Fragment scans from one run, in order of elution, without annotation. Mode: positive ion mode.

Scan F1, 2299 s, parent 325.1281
105.0699	21
120.9418	44
140.9529	24
159.1139	47
171.0131	27
193.0755	24
202.9066	100
220.8696	37
220.9267	22
223.8875	26

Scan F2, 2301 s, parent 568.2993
100.0495	100
101.0577	49
117.0858	22
187.0728	29
239.1152	35
256.8946	50
264.8390	25
365.9671	43
407.8369	26
448.0993	29

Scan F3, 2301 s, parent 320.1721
100.0507	100
125.0582	28
126.0570	45
148.9298	50
152.0845	38
173.1167	34
182.9189	36
200.9277	33
202.9103	57
233.0395	41

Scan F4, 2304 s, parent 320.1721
100.0462	20
106.0374	24
113.9617	21
116.9721	19
126.0608	39
127.8804	21
158.9181	26
202.9080	100
204.9396	16
225.8763	30

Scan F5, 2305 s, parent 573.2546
271.1080	19
359.0204	13
383.2413	37
404.8243	8
429.7959	17
431.3679	5
501.2066	5
571.0618	7
571.1270	6
573.2527	100

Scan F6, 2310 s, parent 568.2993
100.0467	100
101.0532	31
102.1109	19
102.1319	6
156.1126	4
174.1086	7
241.1969	10
288.0520	5
303.9949	7
325.1101	18

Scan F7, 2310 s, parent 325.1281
128.8741	22
162.9058	20
164.9379	63
178.9435	14
185.0614	44
202.9086	100
204.9245	21
220.9111	52
246.8754	38
280.8981	26

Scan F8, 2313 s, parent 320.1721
100.0494	100
100.9308	35
118.9117	15
125.0648	21
140.9517	31
144.9408	11
158.9291	26
170.8588	18
174.9072	34
202.9110	99

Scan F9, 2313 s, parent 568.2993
100.0439	100
205.0906	11
257.1627	13
261.1370	15
278.7227	13
298.8968	25
348.8631	12
362.7776	28
401.0955	26
470.7553	23

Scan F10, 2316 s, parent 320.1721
100.0483	100
100.9296	52
121.0096	33
160.9066	22
179.0720	21
184.8932	68
186.9185	22
202.9086	61
213.0130	35
213.8894	42

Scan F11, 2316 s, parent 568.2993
100.0514	100
113.0317	13
136.0710	9
198.0425	19
279.8648	40
360.9093	25
385.3459	6
404.8481	22
414.8210	31
499.6564	6

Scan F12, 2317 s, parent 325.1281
112.1163	16
114.9179	16
120.9546	14
140.9245	20
190.8503	20
190.9137	26
192.8798	20
195.8894	14
209.8718	17
220.9205	100

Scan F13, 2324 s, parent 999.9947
445.0809	100
445.2093	17
445.3322	18
445.3723	12
614.4103	99
614.5360	10
614.6197	7
614.7244	7
673.0214	16
986.0359	11

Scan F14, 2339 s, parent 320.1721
100.9378	26
119.0719	19
120.9472	19
156.8818	39
196.9619	17
198.9328	40
202.9125	100
214.8628	8
220.9226	23
256.8235	30

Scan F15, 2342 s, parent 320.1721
115.0058	24
122.9129	23
140.9513	10
142.9517	20
172.8663	25
184.8924	9
184.9211	8
188.9361	13
202.9138	100
204.8920	13

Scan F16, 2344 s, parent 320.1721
111.8694	25
115.9470	24
144.9152	32
152.9523	13
159.9176	32
168.9026	94
172.9040	20
184.9097	49
202.9090	100
223.7821	18

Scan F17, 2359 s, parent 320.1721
124.9527	26
124.9707	20
128.8658	27
132.9205	22
132.9720	22
140.9369	30
181.0262	27
184.8850	35
202.9142	100
206.8359	32

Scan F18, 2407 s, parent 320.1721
124.9597	25
138.8588	15
151.8619	24
156.9623	16
162.9040	27
169.0620	27
170.8528	100
202.9070	81
244.8706	66
250.9152	38

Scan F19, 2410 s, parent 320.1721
102.0900	31
102.9977	30
105.0125	48
118.9728	31
121.8809	43
122.0160	100
123.0757	59
178.9228	21
202.9034	20
286.7906	66

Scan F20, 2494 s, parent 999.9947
166.1266	6
226.2238	100
332.6987	6
370.1922	5
405.1142	11
407.9972	6
713.0505	9
913.4444	16
944.4626	19
962.1125	14

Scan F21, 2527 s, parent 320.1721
100.0422	13
100.1294	10
106.9929	16
129.9517	23
140.9061	20
150.8361	10
153.9061	29
169.8984	13
202.9093	100
219.9656	22

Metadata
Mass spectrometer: 6530 QTOF
This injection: run type: blank
Dataset: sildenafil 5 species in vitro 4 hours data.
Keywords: sildeanfil, meatoblism, 5 speicis
